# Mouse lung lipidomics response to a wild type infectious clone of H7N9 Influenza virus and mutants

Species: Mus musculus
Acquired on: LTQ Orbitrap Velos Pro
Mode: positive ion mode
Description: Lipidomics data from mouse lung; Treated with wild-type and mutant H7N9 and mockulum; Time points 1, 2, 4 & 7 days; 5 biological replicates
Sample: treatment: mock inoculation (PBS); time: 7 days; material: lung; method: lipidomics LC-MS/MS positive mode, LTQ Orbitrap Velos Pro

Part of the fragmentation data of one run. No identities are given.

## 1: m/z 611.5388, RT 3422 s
m/e Intensity
221.0339 5
222.1169 3
255.2090 11
256.2985 3
261.3230 3
267.0396 4
277.2260 4
279.2400 54
280.9299 8
282.0716 5
283.2413 53
284.2464 24
295.2295 3
297.2948 2
311.3348 11
312.3229 7
313.3272 7
331.2491 3
355.0769 86
356.0557 100
357.0323 46
371.0954 6
372.1505 8
373.2767 4
416.1201 3
537.6072 4
548.6456 6
551.5123 2
553.4611 2
555.4412 4
566.6367 7
575.5271 3
578.2217 8
579.1694 5
593.6167 28
594.4023 9

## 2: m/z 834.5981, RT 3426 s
m/e Intensity
184.0336 37
341.1346 3
355.0620 6
371.1108 8
429.0955 6
445.2416 5
649.5861 9
650.6241 14
651.5848 9
711.5485 3
747.6714 3
773.7902 12
774.6359 100
775.6029 62
776.6063 25
816.6943 3

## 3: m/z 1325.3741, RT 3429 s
m/e Intensity
282.0949 7
327.1049 15
340.9980 50
342.0231 33
343.0984 15
343.7642 10
355.0823 60
356.1368 41
357.1655 18
357.8714 10
371.0502 46
372.2644 24
373.0623 31
429.2914 37
430.1065 50
431.0900 36
445.1005 100
446.0652 13
505.2501 15
518.7687 10
519.8914 16
521.2334 11
540.6168 8
802.6890 9
847.9813 9
862.8680 8
867.9161 9
897.5709 7
923.0289 9
1006.0131 7
1093.9600 7
1117.9098 12
1194.1401 9
1266.0176 9
1282.0920 10
1290.7314 8

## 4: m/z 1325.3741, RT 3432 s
m/e Intensity
325.0782 9
326.1937 5
327.0902 39
328.1899 7
341.1274 20
342.0783 13
355.1609 94
356.2040 46
370.0518 6
371.2964 100
372.1626 55
429.1398 77
430.1931 71
445.1960 87
446.1193 25
485.7907 7
519.3867 9
520.3969 24
646.7126 9
710.4917 5
773.6367 21
811.7380 9
814.7299 15
819.2695 6
860.7174 5
871.6774 10
1028.4825 8
1072.8059 14
1221.4089 30
1254.9125 24
1261.4521 5
1264.0071 13
1265.1735 10
1265.9453 13
1282.9413 17
1307.8936 14

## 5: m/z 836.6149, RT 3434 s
m/e Intensity
184.0141 100
651.6174 63
652.6821 3
776.6301 13
777.6493 7
778.6210 13

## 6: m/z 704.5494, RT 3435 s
m/e Intensity
184.0645 8
314.2873 3
339.3067 17
340.2948 26
341.3227 19
364.3009 67
365.2796 100
366.2570 58
390.2760 11
391.2969 19
392.2836 13
563.5522 2
686.6237 41

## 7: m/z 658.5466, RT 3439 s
m/e Intensity
283.1391 2
293.2020 9
311.2560 19
313.2621 100
314.0915 3
385.2838 11
623.5663 9
640.7602 3
641.5880 52

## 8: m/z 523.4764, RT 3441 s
m/e Intensity
109.0940 14
111.0783 9
123.0680 20
125.0753 5
137.0276 17
151.1209 6
165.1230 5
179.2218 2
211.1542 100
212.1051 4
221.1993 8
225.2108 4
239.1883 97
240.1259 4
267.1993 12
295.3172 3
313.3390 3
393.4288 2
460.2573 5
463.4729 3
465.3586 4
477.4845 5
478.4200 7
504.4227 5
505.4400 25
506.7384 6

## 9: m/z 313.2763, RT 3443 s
m/e Intensity
81.0572 19
83.0870 23
91.0428 9
95.1025 34
97.1020 19
109.0928 29
111.0897 12
123.1423 23
125.1265 8
129.1126 7
137.1046 13
139.1549 4
149.0149 11
151.1376 10
165.1926 7
169.1140 5
171.1207 4
183.1284 15
201.1882 8
204.9841 42
219.2234 4
221.2481 10
225.2322 12
237.1010 4
239.2240 97
251.1877 5
253.1781 75
257.2062 100
258.1586 11
267.1768 25
268.2207 10
271.3074 33
277.3434 7
281.2957 17
295.1573 89
296.2532 16

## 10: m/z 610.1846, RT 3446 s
m/e Intensity
149.0452 17
167.0557 4
221.0848 27
225.0432 3
239.0954 15
266.9994 5
281.0517 15
285.0102 30
299.0624 20
344.9770 5
355.0705 100
400.9856 11
415.0375 10
418.9962 7

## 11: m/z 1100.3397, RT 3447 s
m/e Intensity
248.9373 3
251.0312 3
264.9793 3
266.9741 11
280.9528 35
297.1157 3
325.0648 4
341.0365 27
355.0202 100
371.0903 28
415.1497 3
429.0422 63
445.1641 24
503.1241 46
519.2267 3
577.0885 13
593.1987 2
799.0869 3
815.1145 3
1021.3221 4
1035.9794 2
1037.1938 34

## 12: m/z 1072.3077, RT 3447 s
m/e Intensity
251.1731 3
266.9940 6
268.0214 3
281.0787 18
282.0885 6
295.1298 3
325.0154 2
341.1121 11
342.1052 4
355.0643 42
356.1053 18
371.1673 10
372.2195 5
429.1763 30
430.1494 18
445.2070 10
446.2419 7
503.2228 21
504.1608 15
577.1614 3
578.2034 3
800.1528 3
816.2400 4
1021.5513 4
1022.3379 4
1036.3812 6
1037.8127 50
1038.4272 100

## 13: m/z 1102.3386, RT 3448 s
m/e Intensity
252.8361 5
265.1401 11
266.9527 13
267.8820 9
269.0643 5
281.0511 48
282.0881 8
282.9527 8
341.0557 26
342.9921 7
355.0237 100
356.1041 50
357.0815 54
369.1828 7
371.1167 25
372.1534 10
373.2722 21
415.1396 11
429.0953 64
430.1821 19
431.1647 40
445.0905 10
446.1559 11
447.2211 12
503.0993 36
504.3314 17
505.1721 29
519.2599 6
577.2262 7
578.1981 5
579.1271 7
669.2885 5
961.8975 4
1038.7115 29
1039.3779 52
1084.9482 5

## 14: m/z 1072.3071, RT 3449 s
m/e Intensity
266.9977 6
281.0139 19
325.0426 4
341.0458 8
355.0762 48
371.1574 11
429.1275 36
445.1420 13
503.1577 28
519.1808 3
577.0958 11
799.2395 2
1021.4714 2
1035.4940 4
1037.2010 100
1038.0142 3

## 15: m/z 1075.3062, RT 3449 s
m/e Intensity
265.0157 4
267.0604 4
268.0260 2
281.1003 9
282.1138 4
325.1075 3
341.0718 12
342.1465 3
343.1236 5
355.1558 36
356.0590 26
357.0856 15
358.1437 8
371.2546 8
372.1182 6
373.1629 5
429.1797 12
430.1961 16
431.1072 11
432.1890 4
445.3449 10
446.2801 5
447.0645 6
503.3113 10
504.2264 11
505.2294 7
506.2309 5
520.1245 3
578.6368 8
594.4269 2
802.2891 3
1024.4419 6
1038.5715 4
1039.6266 40
1040.3088 100
1041.1501 3

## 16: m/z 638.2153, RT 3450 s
m/e Intensity
222.1781 2
283.2496 8
290.2585 2
297.0927 3
306.2479 3
309.3190 10
310.1794 9
311.2696 10
339.1717 2
355.0114 17
369.2702 2
371.1750 5
381.2645 2
415.0945 5
429.1252 37
453.4171 2
489.2931 4
497.3520 4
503.1845 3
519.0327 100
519.8885 3
526.1993 3
550.1264 2
561.1249 8
563.7238 2
574.8199 2
575.5389 6
577.5416 8
581.3366 65
582.3264 48
593.1138 17
602.6389 3
619.6390 18
621.1010 56
621.8788 3
629.2302 2

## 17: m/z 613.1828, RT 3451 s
m/e Intensity
149.0450 33
150.0436 8
151.0418 8
167.0554 7
221.0846 35
222.0849 22
223.0809 18
224.0819 6
239.0952 18
240.0956 12
241.0916 9
281.0512 11
282.0518 13
283.0488 11
284.0497 6
285.0099 27
286.0102 25
287.0070 28
288.0074 16
299.0623 18
300.0624 19
301.0595 16
302.0599 11
346.9739 7
355.0703 41
356.0711 82
357.0682 99
358.0684 100
401.9865 7
402.9841 12
403.9821 15
416.0367 6
417.0352 11
418.0351 15
420.9941 8
421.9938 9

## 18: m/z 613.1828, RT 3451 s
m/e Intensity
221.0833 4
222.0863 3
223.1012 4
269.0169 2
281.0659 4
282.0649 4
283.0701 4
284.0607 3
355.1444 47
356.1226 70
357.0842 100
358.0661 75
358.6920 5
372.1259 4
373.1149 6
374.1162 4
579.2722 4
580.1729 10
595.0885 2
596.1680 5

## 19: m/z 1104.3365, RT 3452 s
m/e Intensity
268.0356 16
269.0816 12
281.1267 38
282.0677 34
283.9226 9
286.1079 11
341.0393 20
342.1347 13
343.0969 33
344.0560 9
355.2053 46
356.1047 33
357.1730 100
358.2239 22
359.0822 10
371.1053 18
372.1615 11
373.1276 8
374.2115 20
415.0333 10
429.2028 81
430.2397 43
431.1850 59
432.0614 19
445.1831 23
446.1318 13
447.1676 30
448.2438 15
503.1878 15
504.1564 31
505.2107 21
506.2709 18
520.3093 11
579.3886 11
580.2761 11
1041.2036 29

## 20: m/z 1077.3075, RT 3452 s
m/e Intensity
268.0015 3
281.0203 6
282.0139 5
283.0216 5
284.0483 3
341.0253 4
343.0856 4
344.0572 3
355.1653 13
356.1415 14
357.0851 14
358.1168 7
359.0978 3
360.0879 3
371.1987 3
373.0918 5
429.1535 4
430.1179 7
431.0706 11
432.0732 7
433.1445 5
446.1664 3
447.2183 6
448.1608 5
503.1378 5
504.1709 7
505.2272 9
506.1062 9
507.0899 5
579.2321 4
1026.1510 4
1040.5431 7
1041.6176 19
1042.3713 100

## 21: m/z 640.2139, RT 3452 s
m/e Intensity
179.9290 7
209.0839 7
251.2113 6
259.2038 7
283.2335 25
297.0788 8
311.1951 55
312.2903 15
325.2365 18
355.1021 21
356.1273 21
357.1697 22
372.3346 10
414.4222 12
421.5073 11
431.2370 35
505.1760 29
510.3879 13
519.5398 9
521.1370 100
524.7888 10
533.7231 17
535.8322 19
539.6030 7
542.6082 11
559.8207 7
563.2220 21
576.2507 7
577.5870 18
581.2716 7
582.3651 9
593.7596 10
595.2770 18
621.8541 27
622.9695 94
623.7137 34

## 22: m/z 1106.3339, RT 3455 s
m/e Intensity
268.0443 9
269.1368 16
281.0366 19
282.1007 19
283.0200 8
285.0783 21
298.1018 11
341.0331 11
343.1139 24
344.0462 15
355.1908 29
356.1510 37
357.1161 39
358.1644 52
359.1721 33
360.0797 10
361.3262 9
373.2227 8
374.2771 12
428.9859 8
430.1791 13
431.2452 32
432.1319 22
433.2800 35
434.5294 19
445.1790 9
446.4201 12
448.1606 13
505.2201 22
506.1773 41
507.1224 32
509.3798 10
713.0041 9
729.3528 16
1026.5106 9
1043.3608 100

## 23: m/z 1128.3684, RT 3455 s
m/e Intensity
264.3243 8
282.3175 11
312.6985 27
325.1708 20
328.0574 9
409.3601 39
489.1548 52
504.2557 38
523.4349 33
612.6105 37
666.2229 15
756.0521 9
804.4114 19
813.4513 16
815.3141 31
827.5775 16
853.6453 55
862.2708 53
864.2225 60
876.1328 47
888.5962 29
908.5574 27
917.6726 13
952.9564 66
967.7765 45
969.6299 15
1012.3358 35
1037.7843 46
1049.3878 23
1063.9965 60
1069.8478 100
1071.4056 95
1084.8895 22
1086.4727 9
1111.1425 14
1112.3660 14

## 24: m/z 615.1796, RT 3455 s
m/e Intensity
221.0903 3
223.0277 5
224.0918 2
268.9932 2
282.0327 2
283.0331 4
284.0797 4
285.0069 2
355.0532 8
356.0744 24
357.0591 65
358.0804 100
359.0449 65
360.0395 45
373.1032 3
374.1000 7
375.0326 3
376.1204 2
582.1505 13
598.1740 8

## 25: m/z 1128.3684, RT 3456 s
m/e Intensity
355.1404 54
356.1369 55
423.2872 34
429.2138 96
500.4465 52
501.5439 27
519.3190 39
532.1445 48
542.2664 20
552.7733 38
554.6365 35
686.5847 25
741.5131 36
774.6970 24
798.7064 33
823.6055 35
826.0515 44
831.1021 72
837.6791 57
896.9088 33
900.7822 38
921.8838 39
966.8690 71
998.1204 33
999.9840 20
1055.7950 32
1068.8713 40
1084.7493 21
1090.9678 21
1092.6270 40
1098.3074 20
1099.6980 41
1104.6266 67
1110.4690 100
1111.4520 52
1128.3665 84

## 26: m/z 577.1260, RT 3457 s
m/e Intensity
207.0610 3
221.0469 92
239.1769 4
265.2352 9
281.0396 43
295.0382 6
298.8164 2
321.3990 3
341.1633 4
355.0680 100
401.0030 3
415.0561 73
477.4386 2
489.0674 31
527.5042 2
532.5129 6
558.6519 9
559.4935 15
560.4447 4

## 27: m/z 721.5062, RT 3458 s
m/e Intensity
184.0733 100
185.0770 31
186.0778 16

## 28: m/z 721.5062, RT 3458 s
m/e Intensity
183.9849 100
184.9700 25
185.9862 18
187.0663 3
479.3393 5
480.3992 3
552.6234 4
578.5806 9
580.6001 11
597.7085 3
601.5469 2
676.7014 2
703.3658 3

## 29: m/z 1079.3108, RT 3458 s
m/e Intensity
1044.4290 100

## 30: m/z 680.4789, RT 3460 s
m/e Intensity
184.1746 8
207.1567 4
279.3266 9
411.2742 5
414.3178 7
441.3159 10
452.5237 5
468.4681 4
473.9572 5
519.5468 5
535.6415 28
536.2590 4
539.5988 29
557.6036 27
560.4534 8
561.6112 34
563.2922 6
568.4016 5
583.6351 44
590.7613 4
599.6253 8
602.0081 5
605.7380 7
606.3876 4
617.6782 19
620.3582 6
621.4890 4
623.7823 7
624.5233 45
631.1489 5
634.7314 4
635.5840 18
645.5090 6
662.7213 83
663.6161 100
664.4000 5

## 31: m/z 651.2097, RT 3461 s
m/e Intensity
171.0466 8
183.1246 17
184.0965 9
187.1445 10
197.2484 13
271.3180 11
309.3136 9
311.2214 10
351.3367 16
355.0331 16
367.3351 15
377.4072 15
383.2918 9
385.3141 8
395.3786 18
510.5948 11
517.4674 8
544.1503 12
553.6689 12
563.7104 19
567.4106 8
579.3573 7
587.2220 11
591.0880 13
591.7994 12
593.6431 15
594.4506 14
595.5524 28
602.3690 10
605.9818 21
608.4691 10
615.6375 12
616.5455 9
632.5941 29
633.7371 100
634.7053 16

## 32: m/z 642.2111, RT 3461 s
m/e Intensity
205.1062 8
231.2705 7
259.0250 8
281.2194 16
284.7658 12
295.3536 24
300.2789 16
313.2797 7
325.2245 19
326.0713 15
355.3955 100
356.4216 44
366.3641 10
374.1992 10
385.2361 16
386.2932 12
387.2871 24
397.2156 13
399.1233 7
415.3638 18
431.0786 11
461.2008 11
467.4959 9
473.3781 7
488.4813 17
489.4455 15
495.4959 16
523.4337 19
534.9908 11
575.2343 11
579.6979 19
582.7924 20
597.3569 33
623.7511 45
624.5807 59
625.4235 23

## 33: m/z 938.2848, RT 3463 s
m/e Intensity
203.0567 2
215.2022 2
237.1401 4
266.9943 5
281.0989 12
297.2797 4
325.0834 4
341.0636 11
351.4348 2
355.0238 45
371.1951 10
429.1243 100
445.2900 7
472.2213 5
482.3909 3
503.2680 7
517.2573 5
561.6297 3
563.2456 3
577.1935 3
649.4581 4
651.1259 2
681.1853 6
796.6012 2
798.7155 2
873.2612 2
879.5850 2
880.8879 5
887.7572 4
889.2355 73
902.8181 7
903.4579 27
920.4512 8
921.8828 2

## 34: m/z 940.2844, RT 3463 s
m/e Intensity
207.0251 9
223.0264 9
248.9871 8
267.0891 4
281.9981 7
295.2368 5
325.8835 11
341.0660 16
342.1561 14
343.1140 7
355.1525 17
356.0961 11
371.1172 4
373.0265 4
429.1837 35
431.1468 40
432.2223 7
445.1423 5
447.1244 13
490.9899 3
522.2290 7
578.1818 6
624.2979 4
652.4637 11
668.7872 12
733.2297 5
740.6003 11
753.8306 9
781.7677 9
858.7703 9
882.7340 4
883.6224 4
891.2194 100
904.3131 3
905.3641 93
906.5359 18

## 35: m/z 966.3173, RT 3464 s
m/e Intensity
266.9876 12
281.0428 12
295.1375 4
327.1341 4
341.1144 16
355.0940 55
371.1111 13
429.1141 100
430.0800 2
445.0983 18
503.0571 15
519.2169 8
585.2846 2
593.1288 3
651.1677 5
722.8676 2
872.9561 4
889.0454 38
903.2736 21
907.6658 3
947.9069 4

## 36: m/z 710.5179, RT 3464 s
m/e Intensity
266.2833 4
292.3002 12
383.1419 2
439.2035 7
440.2070 22
441.2099 17
495.2664 18
496.2696 86
497.2725 100
551.3270 4
552.3324 28
553.3353 53
608.3933 3
609.3976 13

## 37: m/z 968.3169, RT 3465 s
m/e Intensity
223.7605 7
251.0061 12
267.0461 21
268.9432 9
281.0662 18
297.0926 9
318.2614 7
341.0831 15
342.0804 12
343.0471 8
355.0944 49
356.2252 42
357.1115 39
371.1668 20
429.1454 100
430.0911 91
431.1685 85
445.1656 14
446.1790 6
447.1799 20
503.2229 6
519.2609 9
520.1039 5
529.3453 7
595.2987 6
663.3472 5
753.1992 6
791.6250 6
808.7034 7
886.8734 5
890.8051 32
891.4495 62
905.2754 89
906.0905 6
933.6235 8
951.1547 7

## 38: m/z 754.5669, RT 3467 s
m/e Intensity
361.3048 11
362.3042 22
363.2990 13
364.2927 10
365.2833 12
366.2825 6
389.3213 3
390.3367 6
391.3366 6
392.3448 51
393.3211 80
394.3273 48
613.6067 100
614.2301 4
695.5724 6
735.7737 3
736.6375 28

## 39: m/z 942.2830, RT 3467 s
m/e Intensity
266.8968 14
339.0701 6
341.0875 16
342.1461 9
345.0925 12
355.0730 29
356.1599 6
357.2076 46
358.3004 12
372.0716 9
373.0897 15
374.2476 7
405.0995 6
429.5025 5
430.1442 59
431.1815 90
432.0575 68
433.1367 9
446.1434 12
447.1233 25
449.1588 7
504.1233 6
506.0526 14
551.3537 7
577.4409 6
653.1219 22
670.2784 5
721.2922 15
729.8969 24
842.7026 10
857.8892 12
893.2003 100
906.1458 15
907.1841 94
924.3010 48
926.9792 10

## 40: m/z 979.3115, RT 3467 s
m/e Intensity
263.0815 24
360.2815 32
412.4036 37
549.0183 46
550.2022 30
561.3315 34
587.5224 28
616.2952 22
624.1561 26
640.2439 51
695.6963 35
697.6569 26
699.9624 31
705.7197 60
710.7837 54
712.1147 100
713.6564 30
724.7953 20
726.2217 76
728.2998 27
730.5883 27
758.8093 27
767.8002 51
770.6378 27
772.4335 37
782.7178 36
813.4845 78
818.6964 19
832.9507 29
834.8777 21
855.7157 42
898.7665 53
921.3300 37
936.7147 93
943.5569 25
961.9723 85
